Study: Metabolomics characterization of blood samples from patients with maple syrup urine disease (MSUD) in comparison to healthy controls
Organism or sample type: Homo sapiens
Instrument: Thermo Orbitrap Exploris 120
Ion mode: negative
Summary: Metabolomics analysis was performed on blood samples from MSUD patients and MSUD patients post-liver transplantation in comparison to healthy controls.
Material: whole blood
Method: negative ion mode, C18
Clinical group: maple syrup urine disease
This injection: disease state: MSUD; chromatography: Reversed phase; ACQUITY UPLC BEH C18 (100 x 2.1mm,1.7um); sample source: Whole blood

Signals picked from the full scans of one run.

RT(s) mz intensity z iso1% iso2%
147 473.3638 1.9e5 - - -
147 546.2815 1.5e5 - - -
147 273.9787 1.1e5 - - -
147 690.6042 9.1e4 1 57 -
147 301.2175 8.7e4 - - -
147 786.4697 7.4e4 - - -
147 828.5657 7.0e4 - - -
147 640.2405 6.9e4 - - -
147 683.1015 6.8e4 - - -
147 847.6265 6.3e4 - - -
147 173.1183 5.1e4 - - -
147 603.4306 4.7e4 - - -
148 695.4658 3.7e5 1 42 -
148 736.5259 1.8e5 - - -
148 423.3481 1.1e5 - - -
148 133.0314 1.0e5 - - -
148 518.2867 9.2e4 - - -
148 393.3015 7.9e4 - - -
148 84.3967 7.5e4 - - -
148 536.3592 5.9e4 - - -
148 780.5661 5.0e4 - - -
148 421.2992 1.0e5 - - -
148 659.5128 5.9e4 - - -
148 200.8588 5.6e4 - - -
148 831.4968 5.4e4 - - -
148 823.6160 4.9e4 - - -
148 133.0268 4.8e4 - - -
148 745.5502 5.6e5 1 49 -
148 136.0265 1.1e5 - - -
148 394.3327 6.6e4 - - -
148 871.5338 5.0e4 - - -
148 312.8229 5.0e4 - - -
148 719.5347 6.7e5 1 42 13
148 650.3676 1.6e5 - - -
148 762.5405 1.4e5 - - -
148 492.3624 1.0e5 - - -
148 413.2676 8.6e4 - - -
148 81.5060 8.2e4 - - -
148 737.5294 7.7e4 - - -
148 461.3640 7.0e4 - - -
148 535.4005 6.1e4 - - -
149 761.5716 2.2e5 - - -
149 663.5379 5.6e4 - - -
149 162.0296 5.0e4 - - -
149 892.6808 4.9e4 - - -
149 475.2814 1.0e5 - - -
149 474.3670 6.6e4 - - -
149 562.3513 5.2e4 - - -
149 412.2857 3.1e5 - - -
149 399.2685 9.5e4 - - -
149 735.5568 2.5e5 - - -
149 506.2906 9.6e4 - - -
149 488.3150 6.4e4 - - -
149 805.6227 5.3e4 - - -
149 545.4213 5.1e4 - - -
150 174.0020 8.2e4 - - -
150 344.2804 6.8e4 - - -
150 681.5789 5.7e4 - - -
150 345.2825 5.2e4 - - -
150 368.2628 2.0e5 1 31 -
150 443.2949 1.9e5 1 24 -
150 767.2423 8.5e4 - - -
150 695.3117 5.3e4 - - -
150 708.4457 5.0e4 - - -
150 681.2960 4.6e4 - - -
150 540.3673 6.3e5 1 34 -
150 566.3829 4.1e5 1 35 -
150 358.2962 1.2e5 - - -
150 293.2487 1.2e5 - - -
150 698.2867 9.6e4 - - -
150 144.9235 6.1e4 - - -
151 814.5607 4.5e5 - - -
151 850.5605 3.4e5 - - -
151 526.3516 1.8e5 1 28 -
151 407.3172 1.7e5 1 34 -
151 552.3673 1.1e5 - - -
151 790.5295 7.0e4 - - -
151 595.4838 6.0e4 - - -
151 211.1339 5.3e4 - - -
151 697.4718 5.1e4 - - -
151 836.5358 5.1e4 - - -
151 367.3218 7.1e4 - - -
151 370.2962 6.3e4 - - -
151 844.4976 6.0e4 - - -
151 405.2677 6.0e4 - - -
151 678.6043 4.5e4 - - -
151 438.2991 5.3e5 1 27 -
151 313.0786 2.3e5 - - -
151 357.2798 1.7e5 - - -
151 311.2956 1.1e5 - - -
151 507.3706 6.7e4 - - -
151 891.6787 6.2e4 - - -
151 71.0138 5.0e4 - - -
151 464.3150 2.7e5 - - -
151 656.4746 2.1e5 - - -
151 567.4631 2.1e5 - - -
151 375.2741 1.5e5 - - -
151 414.3015 1.4e5 - - -
151 826.4877 6.6e4 - - -
152 360.2611 4.7e5 - - -
152 815.5648 2.3e5 - - -
152 340.2104 2.2e5 - - -
152 401.2901 2.1e5 - - -
152 265.1480 1.3e5 - - -
152 778.5957 1.0e5 - - -
152 590.3835 9.3e4 - - -
152 665.3553 7.9e4 - - -
152 157.0870 7.6e4 - - -
152 181.0718 5.0e4 - - -
152 587.5076 4.8e5 1 55 -
152 601.5233 4.0e5 - - -
152 315.2543 3.4e5 - - -
152 431.1948 2.8e5 - - -
152 851.5638 2.4e5 - - -
152 701.5940 2.4e5 1 43 -
152 256.2448 2.2e5 - - -
152 627.4139 1.8e5 - - -
152 659.5473 1.5e5 - - -
152 143.9914 1.4e5 - - -
152 384.3120 1.3e5 - - -
152 285.2710 1.1e5 - - -
152 173.0819 5.8e4 - - -
152 115.9207 7.2e5 - - -
152 323.2205 5.3e5 - - -
152 353.2098 4.2e5 1 25 -
152 533.4554 3.1e5 - - -
152 802.4875 2.6e5 - - -
152 432.1925 2.3e5 - - -
152 419.2392 2.1e5 - - -
152 128.0353 1.9e5 - - -
152 591.4632 1.9e5 - - -
152 747.5166 1.8e5 - - -
152 519.4056 1.8e5 - - -
152 393.2853 1.4e5 - - -
152 433.1900 1.4e5 - - -
152 145.0268 1.3e5 - - -
152 112.0153 1.2e5 - - -
152 163.0374 1.1e5 - - -
152 437.3637 8.8e4 - - -
152 740.5142 8.5e4 - - -
152 367.3582 7.5e4 - - -
152 449.3637 2.9e5 - - -
152 66.0098 2.4e5 - - -
152 133.9917 2.1e5 - - -
152 534.4584 1.8e5 - - -
152 316.2541 1.6e5 - - -
152 142.9752 1.5e5 - - -
152 87.0087 1.4e5 - - -
152 517.3900 1.4e5 - - -
152 657.4773 1.3e5 - - -
152 203.0866 1.1e5 - - -
152 232.0468 1.1e5 - - -
152 810.4931 1.0e5 - - -
152 96.0203 8.9e4 - - -
152 147.0470 8.1e4 - - -
152 66.9417 8.0e4 - - -
152 217.0348 7.9e4 - - -
153 559.4709 4.2e5 1 44 -
153 486.3800 2.9e5 - - -
153 830.5185 2.1e5 1 59 -
153 800.5445 1.7e5 - - -
153 804.5023 1.3e5 - - -
153 637.5412 1.2e5 - - -
153 822.6136 1.2e5 - - -
153 867.5515 1.1e5 - - -
153 628.4125 9.5e4 - - -
153 856.4968 9.5e4 - - -
153 900.5230 9.4e4 - - -
153 82.0285 8.5e4 - - -
153 678.3996 7.0e4 - - -
153 165.0194 6.8e4 - - -
153 379.2255 3.7e5 1 27 -
153 282.2416 3.6e5 - - -
153 388.2765 3.2e5 - - -
153 366.2261 2.7e5 - - -
153 403.2643 2.4e5 - - -
153 596.3344 2.1e5 - - -
153 284.2577 1.9e5 - - -
153 70.3117 1.8e5 - - -
153 242.1762 1.7e5 - - -
153 365.2098 1.7e5 - - -
153 70.5632 1.5e5 - - -
153 350.2394 1.3e5 - - -
153 852.5718 8.9e4 - - -
153 101.9337 7.2e5 - - -
153 381.1739 6.7e5 - - -
153 160.9355 6.6e5 - - -
153 425.3637 4.7e5 1 37 -
153 613.5232 4.4e5 1 52 -
153 491.3741 2.8e5 - - -
153 585.4866 2.4e5 - - -
153 302.2417 2.1e5 - - -
153 342.2695 1.9e5 - - -
153 602.5269 1.7e5 - - -
153 173.9548 1.6e5 - - -
153 218.0311 1.4e5 - - -
153 411.3481 1.2e5 - - -
153 585.5100 1.1e5 - - -
153 112.0152 1.1e5 - - -
153 612.5291 9.8e4 - - -
153 488.3595 9.5e4 - - -
153 949.5293 9.3e4 - - -
153 200.8589 8.5e4 - - -
153 227.0148 8.5e4 - - -
154 343.2661 6.8e5 1 17 -
154 450.2991 3.0e5 - - -
154 341.2698 2.2e5 - - -
154 715.5673 1.7e5 - - -
154 727.6099 1.5e5 1 52 -
154 653.4295 1.5e5 - - -
154 450.3672 1.3e5 - - -
154 187.0976 1.1e5 - - -
154 482.2545 1.1e5 - - -
154 390.2942 1.1e5 - - -
154 386.2749 5.9e5 - - -
154 349.2361 4.8e5 - - -
154 627.5389 3.2e5 1 50 -
154 828.5032 3.0e5 1 40 -
154 784.5134 1.8e5 - - -
154 741.5825 1.2e5 - - -
154 156.9446 1.2e5 - - -
154 165.0406 1.2e5 - - -
154 221.0819 1.0e5 - - -
154 775.5474 7.9e4 1 75 -
154 866.5853 2.6e5 1 39 -
154 611.5257 2.2e5 - - -
154 248.0801 1.4e5 - - -
154 221.9581 1.2e5 - - -
154 85.0294 1.1e5 - - -
154 805.6186 9.3e4 - - -
154 84.7236 7.3e4 - - -
154 400.2924 7.2e4 - - -
154 389.2908 3.9e5 - - -
154 573.4526 1.8e5 - - -
154 664.3809 1.6e5 1 41 -
154 589.5202 1.4e5 - - -
154 650.3656 1.3e5 - - -
154 724.4929 1.2e5 - - -
154 236.9770 9.2e4 - - -
154 803.4910 9.1e4 - - -
155 112.9856 3.1e5 - - -
155 585.3525 3.0e5 1 31 -
155 558.3333 1.2e5 - - -
155 457.2108 1.0e5 - - -
155 421.2992 9.1e4 - - -
155 163.0374 5.8e4 - - -
155 788.5243 6.6e5 1 59 19
155 203.0347 4.0e5 - - -
155 778.5964 2.2e5 - - -
155 804.6126 1.5e5 - - -
155 415.2488 1.1e5 - - -
155 201.0421 1.1e5 - - -
155 673.4815 7.1e4 - - -
155 560.4744 6.7e4 - - -
155 874.5087 4.3e5 1 49 -
155 508.3404 1.4e5 - - -
155 145.0268 9.5e4 - - -
155 854.5912 8.8e4 - - -
155 365.2674 6.4e4 - - -
155 506.3250 1.4e5 1 44 -
155 501.3950 1.3e5 - - -
155 654.3082 9.0e4 - - -
155 393.2939 8.8e4 - - -
155 309.2710 8.0e4 - - -
155 281.2744 6.5e4 - - -
155 584.4169 5.6e4 - - -
156 712.4923 2.1e5 1 59 -
156 813.5121 1.7e5 - - -
156 608.3934 1.1e5 - - -
156 562.3128 9.7e4 - - -
156 551.4684 7.4e4 - - -
156 702.5967 6.4e4 - - -
156 356.2629 1.4e5 - - -
156 497.1674 9.5e4 - - -
156 157.1234 8.8e4 - - -
156 235.9791 7.6e4 - - -
156 361.2642 5.9e4 - - -
156 211.1340 5.8e4 - - -
156 311.9816 5.2e4 - - -
156 596.5259 5.0e4 - - -
156 679.3171 8.5e4 - - -
156 876.5165 8.3e4 - - -
156 594.3415 7.2e4 - - -
156 523.4373 5.9e4 - - -
156 786.4928 4.0e5 1 45 18
156 812.5085 3.2e5 - - -
156 522.3226 7.7e4 - - -
156 284.2590 7.6e4 - - -
157 103.0245 7.2e4 - - -
157 433.1901 6.5e4 - - -
157 196.0252 6.4e4 - - -
157 423.3844 6.2e4 - - -
157 859.5353 6.6e4 - - -
157 606.3777 5.8e4 - - -
157 381.3375 4.9e4 - - -
157 750.5445 4.5e5 - - -
157 495.4056 4.3e5 1 29 -
157 519.3480 3.6e5 - - -
157 361.2960 1.4e5 - - -
157 417.2110 5.5e4 - - -
157 933.5339 5.2e4 - - -
157 408.2789 4.9e4 - - -
158 505.3325 2.0e5 1 51 -
158 522.4246 1.1e5 - - -
158 133.0314 1.0e5 - - -
158 204.0176 1.0e5 - - -
158 902.5398 9.5e4 - - -
158 87.0087 8.2e4 - - -
158 594.3780 8.1e4 - - -
158 752.5517 7.1e4 - - -
158 347.2804 5.6e4 - - -
158 617.4766 5.5e4 - - -
158 635.0734 1.3e5 - - -
158 763.5762 7.5e4 - - -
158 558.4013 7.0e4 - - -
158 174.0020 6.1e4 - - -
158 823.5731 5.8e4 - - -
158 235.9793 5.8e4 - - -
158 343.2855 5.0e4 - - -
158 821.5664 2.9e5 - - -
158 135.0425 1.9e5 - - -
158 886.5790 1.3e5 1 55 -
158 577.4842 9.9e4 - - -
158 298.2834 8.2e4 - - -
158 151.0227 5.3e4 - - -
158 521.4213 2.7e5 - - -
158 890.5217 8.9e4 1 60 -
158 703.4558 6.9e4 - - -
158 173.0820 6.9e4 - - -
158 807.5854 5.9e4 - - -
158 822.5288 5.9e4 - - -
158 185.1183 5.9e4 - - -
159 333.2801 3.9e5 1 30 -
159 414.3015 9.1e4 - - -
159 547.4371 8.8e4 - - -
159 360.2989 8.6e4 - - -
159 246.0454 8.0e4 - - -
159 795.5015 6.7e4 - - -
159 116.0717 6.3e4 - - -
159 597.5006 1.3e5 - - -
159 794.5481 1.3e5 - - -
159 147.0471 5.1e4 - - -
159 695.4197 4.7e4 - - -
159 900.5947 2.2e5 1 50 -
159 822.5697 1.6e5 - - -
159 451.3794 8.4e4 - - -
159 421.3688 6.5e4 - - -
159 467.3743 6.4e4 - - -
159 772.5293 5.7e4 - - -
159 165.0396 4.7e4 - - -
159 359.2956 4.5e5 - - -
159 720.4976 3.1e5 1 53 -
159 90.9552 3.0e5 - - -
159 751.5479 2.2e5 - - -
159 91.0667 1.1e5 - - -
159 441.3951 1.1e5 - - -
159 441.2499 6.9e4 - - -
159 780.5839 6.8e4 - - -
159 219.0293 6.1e4 - - -
159 882.5135 6.0e4 - - -
159 381.2289 5.7e4 - - -
159 934.7279 5.3e4 - - -
159 351.2517 5.1e4 - - -
159 785.5165 4.9e4 - - -
160 295.2643 7.5e5 1 20 -
160 678.6042 7.2e4 - - -
160 577.3744 5.3e4 - - -
160 89.3979 7.5e4 - - -
160 645.4501 5.0e4 - - -
160 92.7260 2.1e5 - - -
160 658.4903 1.9e5 1 48 -
160 480.3776 6.0e4 - - -
160 66.1663 5.4e4 - - -
160 728.5601 4.8e4 - - -
161 596.4980 5.0e5 - - -
161 845.5071 3.7e5 1 55 22
161 779.5801 2.2e5 - - -
161 861.5019 1.4e5 1 62 -
161 115.0208 1.3e5 - - -
161 92.8375 9.1e4 - - -
161 409.3688 9.0e4 - - -
161 795.5509 7.3e4 1 54 -
161 823.6168 4.6e4 - - -
161 217.0504 4.4e4 - - -
161 346.1772 5.1e5 1 20 -
161 546.3177 5.4e4 - - -
161 479.3743 2.2e5 - - -
161 449.3125 2.2e5 1 30 -
161 856.5115 1.7e5 - - -
161 690.6042 6.3e4 - - -
161 455.3382 4.5e4 - - -
161 490.3303 8.1e4 - - -
161 555.4418 5.4e4 - - -
161 950.4697 4.8e4 1 80 -
162 165.0409 1.5e5 - - -
162 503.4108 5.8e4 - - -
162 795.5792 4.5e4 - - -
162 313.0786 1.3e5 - - -
162 857.5150 1.0e5 - - -
162 590.3827 1.0e5 - - -
